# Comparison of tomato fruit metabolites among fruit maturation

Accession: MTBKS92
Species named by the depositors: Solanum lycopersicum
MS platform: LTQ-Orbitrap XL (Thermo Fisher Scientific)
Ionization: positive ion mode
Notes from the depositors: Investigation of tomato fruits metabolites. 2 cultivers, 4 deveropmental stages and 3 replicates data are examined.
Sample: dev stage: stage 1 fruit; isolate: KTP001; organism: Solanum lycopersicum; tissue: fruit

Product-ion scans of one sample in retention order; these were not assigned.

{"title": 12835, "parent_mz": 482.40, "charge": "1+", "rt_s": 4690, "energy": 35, "Mz": [283.05, 464.93], "rel_int": [620, 999]}

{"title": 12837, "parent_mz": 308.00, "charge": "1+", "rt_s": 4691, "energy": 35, "Mz": [174.81, 180.02, 201.91, 207.99, 209.03, 243.89, 244.91, 265.85, 279.82, 280.89, 290.10, 307.84], "rel_int": [26, 17, 98, 35, 37, 412, 57, 302, 756, 23, 59, 999]}

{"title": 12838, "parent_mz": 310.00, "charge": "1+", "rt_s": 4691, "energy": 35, "Mz": [176.84, 201.88, 203.94, 207.95, 208.90, 211.03, 243.92, 245.83, 246.91, 267.85, 281.96, 292.07, 309.87], "rel_int": [18, 39, 54, 19, 24, 13, 116, 264, 30, 305, 609, 32, 999]}

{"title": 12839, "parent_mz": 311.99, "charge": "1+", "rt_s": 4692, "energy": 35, "Mz": [155.85, 176.99, 203.92, 205.89, 209.01, 210.08, 210.96, 233.52, 245.94, 246.95, 248.00, 249.01, 252.99, 254.16, 266.20, 269.74, 271.06, 276.10, 276.89, 283.93, 284.85, 294.03, 295.05, 311.91], "rel_int": [22, 18, 72, 26, 21, 21, 25, 17, 263, 55, 130, 36, 19, 25, 17, 314, 17, 29, 24, 819, 18, 180, 50, 999]}

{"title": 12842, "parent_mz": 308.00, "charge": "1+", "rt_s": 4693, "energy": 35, "Mz": [174.91, 201.85, 207.96, 209.06, 243.89, 244.95, 265.82, 266.80, 279.90, 280.95, 290.03, 307.86], "rel_int": [24, 104, 29, 28, 353, 58, 309, 17, 696, 28, 56, 999]}

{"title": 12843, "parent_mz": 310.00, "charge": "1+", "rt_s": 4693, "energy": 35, "Mz": [201.94, 203.94, 207.90, 208.97, 210.07, 243.94, 244.98, 245.94, 247.03, 267.83, 281.88, 292.05, 309.85], "rel_int": [38, 55, 18, 23, 21, 120, 24, 250, 34, 286, 667, 33, 999]}

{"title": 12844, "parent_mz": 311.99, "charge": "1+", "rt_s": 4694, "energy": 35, "Mz": [155.80, 176.94, 203.79, 205.93, 209.93, 245.90, 246.99, 247.93, 265.20, 268.14, 269.88, 270.92, 283.87, 285.03, 293.98, 295.02, 311.97], "rel_int": [18, 21, 45, 35, 20, 226, 60, 146, 16, 25, 344, 36, 760, 46, 177, 56, 999]}

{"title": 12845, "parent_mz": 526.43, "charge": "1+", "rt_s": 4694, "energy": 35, "Mz": [327.04, 508.34, 509.01], "rel_int": [999, 42, 610]}

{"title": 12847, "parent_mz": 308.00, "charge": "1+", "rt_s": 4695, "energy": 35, "Mz": [174.88, 201.97, 208.00, 209.02, 243.90, 244.97, 265.89, 279.88, 280.89, 290.08, 307.92], "rel_int": [18, 88, 35, 24, 355, 54, 309, 638, 33, 42, 999]}

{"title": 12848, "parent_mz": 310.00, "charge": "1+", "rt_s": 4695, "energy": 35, "Mz": [176.90, 201.86, 203.93, 208.05, 208.94, 209.88, 243.95, 245.05, 245.90, 246.96, 267.78, 281.85, 292.11, 309.89], "rel_int": [14, 39, 66, 16, 18, 14, 124, 19, 209, 29, 316, 654, 24, 999]}

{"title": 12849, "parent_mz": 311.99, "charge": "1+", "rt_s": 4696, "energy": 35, "Mz": [113.92, 177.01, 179.96, 181.98, 203.88, 205.62, 208.89, 210.11, 245.97, 246.90, 247.95, 248.84, 252.01, 254.10, 266.15, 267.14, 269.77, 270.81, 276.12, 283.94, 284.92, 293.92, 295.06, 311.92], "rel_int": [18, 21, 19, 17, 79, 52, 21, 25, 206, 36, 93, 23, 17, 15, 35, 30, 377, 25, 29, 759, 19, 141, 46, 999]}

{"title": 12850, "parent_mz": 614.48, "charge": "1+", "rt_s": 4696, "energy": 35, "Mz": [327.04, 371.09, 415.09, 448.18, 449.13, 596.42, 597.11], "rel_int": [22, 27, 999, 33, 91, 46, 199]}

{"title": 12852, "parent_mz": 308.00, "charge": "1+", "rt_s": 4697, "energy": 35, "Mz": [174.91, 201.78, 208.16, 208.97, 222.82, 243.92, 244.92, 265.81, 279.87, 280.83, 290.00, 307.94], "rel_int": [19, 91, 20, 21, 15, 367, 73, 302, 704, 16, 72, 999]}

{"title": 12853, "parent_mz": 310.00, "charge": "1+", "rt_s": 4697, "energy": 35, "Mz": [201.80, 203.93, 208.02, 208.92, 243.97, 245.84, 246.99, 267.83, 281.89, 292.12, 309.88], "rel_int": [28, 64, 20, 21, 124, 268, 32, 307, 653, 21, 999]}

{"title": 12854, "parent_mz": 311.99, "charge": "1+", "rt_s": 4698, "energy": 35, "Mz": [203.88, 204.94, 205.84, 209.85, 211.05, 243.83, 245.93, 246.90, 247.93, 249.02, 254.14, 266.03, 267.18, 269.80, 270.85, 275.97, 276.98, 283.89, 284.78, 294.10, 295.05, 303.38, 311.87], "rel_int": [57, 15, 50, 31, 29, 17, 274, 28, 169, 24, 30, 30, 18, 316, 25, 23, 44, 724, 32, 140, 32, 24, 999]}

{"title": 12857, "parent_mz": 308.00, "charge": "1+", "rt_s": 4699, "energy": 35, "Mz": [174.85, 201.85, 208.05, 208.95, 244.00, 245.02, 265.78, 279.88, 290.08, 307.90], "rel_int": [17, 95, 32, 31, 375, 56, 298, 679, 58, 999]}

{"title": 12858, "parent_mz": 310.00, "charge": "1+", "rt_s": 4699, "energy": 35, "Mz": [201.88, 203.90, 208.05, 208.94, 210.95, 243.95, 245.89, 247.05, 267.91, 281.87, 292.27, 309.92], "rel_int": [31, 61, 22, 24, 17, 138, 278, 26, 339, 705, 20, 999]}

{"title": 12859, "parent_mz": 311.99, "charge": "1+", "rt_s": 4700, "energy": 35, "Mz": [113.86, 138.26, 179.78, 181.94, 203.94, 205.82, 210.96, 212.03, 238.08, 245.99, 246.98, 248.07, 249.00, 252.07, 253.06, 269.87, 270.94, 276.07, 283.84, 284.97, 291.61, 294.09, 294.91, 311.98], "rel_int": [26, 15, 26, 23, 58, 36, 18, 15, 14, 290, 24, 105, 21, 41, 17, 371, 38, 25, 703, 30, 22, 158, 68, 999]}

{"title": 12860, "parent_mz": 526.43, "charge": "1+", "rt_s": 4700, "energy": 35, "Mz": [327.04, 414.28, 508.47, 509.08], "rel_int": [999, 26, 108, 504]}

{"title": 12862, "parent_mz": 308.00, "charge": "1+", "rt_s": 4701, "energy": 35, "Mz": [179.86, 201.89, 207.94, 208.97, 243.91, 245.01, 265.89, 279.90, 280.90, 290.03, 307.89], "rel_int": [13, 76, 30, 37, 337, 60, 271, 649, 22, 75, 999]}

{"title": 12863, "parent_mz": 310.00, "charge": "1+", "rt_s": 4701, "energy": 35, "Mz": [201.92, 203.81, 207.96, 209.00, 243.91, 245.87, 247.00, 267.82, 281.91, 291.95, 309.86], "rel_int": [50, 79, 17, 27, 124, 284, 24, 320, 759, 30, 999]}

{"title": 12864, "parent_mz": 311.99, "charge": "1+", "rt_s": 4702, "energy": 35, "Mz": [155.77, 179.93, 181.93, 203.86, 205.85, 208.92, 210.02, 246.00, 247.12, 247.92, 249.13, 252.04, 254.06, 265.98, 267.16, 269.80, 270.82, 277.29, 283.86, 284.99, 291.97, 294.00, 295.06, 311.90], "rel_int": [20, 22, 21, 95, 37, 24, 33, 295, 40, 109, 26, 19, 16, 28, 16, 299, 18, 19, 707, 24, 18, 131, 43, 999]}

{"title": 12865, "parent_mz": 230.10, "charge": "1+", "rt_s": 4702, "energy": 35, "Mz": [85.99, 153.78, 165.91, 182.04, 183.96, 193.80, 195.15, 199.91, 202.03, 212.11, 230.11], "rel_int": [138, 76, 180, 183, 103, 337, 191, 45, 637, 999, 639]}

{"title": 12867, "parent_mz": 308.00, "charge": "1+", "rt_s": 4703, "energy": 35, "Mz": [174.94, 201.91, 208.01, 209.09, 243.86, 244.95, 265.83, 279.83, 280.96, 290.01, 307.85], "rel_int": [18, 94, 36, 30, 404, 62, 315, 684, 33, 51, 999]}

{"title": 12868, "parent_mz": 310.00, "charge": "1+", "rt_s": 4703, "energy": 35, "Mz": [201.84, 203.88, 208.00, 208.99, 243.98, 244.94, 245.87, 247.02, 267.81, 281.85, 292.12, 309.91], "rel_int": [30, 76, 23, 25, 127, 23, 273, 35, 328, 760, 27, 999]}

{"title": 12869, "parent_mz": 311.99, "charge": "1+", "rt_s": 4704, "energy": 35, "Mz": [155.82, 203.92, 205.97, 210.00, 210.91, 226.92, 245.93, 247.03, 247.98, 249.16, 251.89, 267.12, 269.78, 270.73, 276.34, 283.97, 293.97, 295.13, 311.92], "rel_int": [24, 60, 16, 33, 19, 15, 224, 32, 136, 26, 20, 17, 309, 27, 19, 714, 112, 54, 999]}

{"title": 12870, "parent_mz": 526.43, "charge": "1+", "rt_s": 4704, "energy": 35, "Mz": [327.04, 508.32, 509.06], "rel_int": [999, 76, 570]}

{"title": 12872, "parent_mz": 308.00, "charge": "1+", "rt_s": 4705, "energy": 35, "Mz": [174.78, 201.86, 207.99, 209.05, 243.90, 244.97, 265.81, 279.88, 280.88, 290.18, 307.84], "rel_int": [20, 94, 23, 26, 361, 56, 298, 619, 16, 69, 999]}

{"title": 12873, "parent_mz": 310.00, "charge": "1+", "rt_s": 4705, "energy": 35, "Mz": [176.96, 201.87, 203.91, 208.12, 209.07, 243.89, 245.19, 245.97, 247.05, 267.82, 281.84, 291.95, 309.85], "rel_int": [16, 45, 64, 25, 23, 115, 27, 250, 27, 338, 700, 22, 999]}

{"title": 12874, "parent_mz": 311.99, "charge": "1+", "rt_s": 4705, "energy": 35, "Mz": [110.10, 113.88, 203.86, 205.87, 210.74, 245.87, 246.87, 247.92, 252.09, 266.03, 267.09, 269.83, 271.03, 276.05, 280.87, 283.85, 284.92, 293.96, 295.12, 311.92], "rel_int": [18, 31, 55, 42, 23, 143, 44, 193, 27, 19, 21, 354, 53, 24, 18, 723, 17, 104, 15, 999]}

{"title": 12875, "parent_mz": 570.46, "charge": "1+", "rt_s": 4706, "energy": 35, "Mz": [176.98, 371.11, 541.17, 541.84, 552.46, 553.12, 561.26], "rel_int": [24, 999, 88, 65, 32, 338, 20]}

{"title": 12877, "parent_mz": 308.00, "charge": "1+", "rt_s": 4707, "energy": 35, "Mz": [174.80, 201.93, 207.98, 209.00, 243.93, 245.01, 265.87, 279.91, 281.01, 290.15, 307.91], "rel_int": [25, 95, 25, 38, 348, 59, 300, 681, 16, 54, 999]}

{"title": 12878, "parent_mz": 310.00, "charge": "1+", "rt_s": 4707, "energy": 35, "Mz": [201.87, 203.90, 207.85, 208.97, 243.92, 245.21, 245.96, 247.01, 267.85, 281.87, 292.13, 309.88], "rel_int": [35, 75, 18, 21, 101, 34, 215, 29, 317, 716, 34, 999]}

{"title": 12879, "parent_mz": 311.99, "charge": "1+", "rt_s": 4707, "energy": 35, "Mz": [114.04, 176.82, 178.89, 203.87, 205.97, 209.17, 209.97, 245.90, 246.83, 247.90, 248.89, 254.04, 265.79, 266.91, 269.77, 270.80, 275.72, 283.89, 284.80, 293.95, 295.16, 311.89], "rel_int": [19, 26, 17, 109, 84, 18, 21, 239, 28, 130, 47, 29, 17, 23, 396, 25, 24, 810, 23, 143, 43, 999]}

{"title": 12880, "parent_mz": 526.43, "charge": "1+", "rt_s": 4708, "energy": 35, "Mz": [327.10, 414.25, 509.01], "rel_int": [999, 23, 535]}

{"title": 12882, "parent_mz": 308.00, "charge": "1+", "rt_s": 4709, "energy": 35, "Mz": [174.92, 179.80, 201.93, 207.88, 208.97, 243.90, 244.86, 265.87, 279.89, 280.92, 290.05, 307.87], "rel_int": [17, 13, 101, 29, 33, 381, 50, 270, 621, 13, 52, 999]}

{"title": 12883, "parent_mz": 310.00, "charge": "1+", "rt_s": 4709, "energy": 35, "Mz": [201.97, 203.86, 208.03, 243.89, 245.04, 245.97, 247.08, 267.81, 281.85, 292.03, 309.86], "rel_int": [25, 52, 16, 110, 32, 231, 19, 301, 666, 30, 999]}

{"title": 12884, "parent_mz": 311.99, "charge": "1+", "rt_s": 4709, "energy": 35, "Mz": [151.06, 179.56, 203.94, 205.83, 208.06, 210.01, 210.85, 246.01, 246.91, 248.03, 254.03, 269.87, 270.99, 276.73, 283.91, 285.00, 294.03, 295.08, 311.93], "rel_int": [21, 18, 54, 23, 14, 24, 31, 214, 20, 127, 15, 286, 19, 20, 713, 20, 105, 41, 999]}

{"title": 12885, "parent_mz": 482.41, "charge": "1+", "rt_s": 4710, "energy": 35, "Mz": [283.04, 464.93], "rel_int": [692, 999]}

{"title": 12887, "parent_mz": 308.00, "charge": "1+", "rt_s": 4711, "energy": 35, "Mz": [174.96, 201.80, 207.96, 209.04, 243.91, 244.88, 265.83, 279.89, 281.02, 290.02, 307.94], "rel_int": [16, 96, 39, 27, 395, 59, 321, 657, 20, 51, 999]}
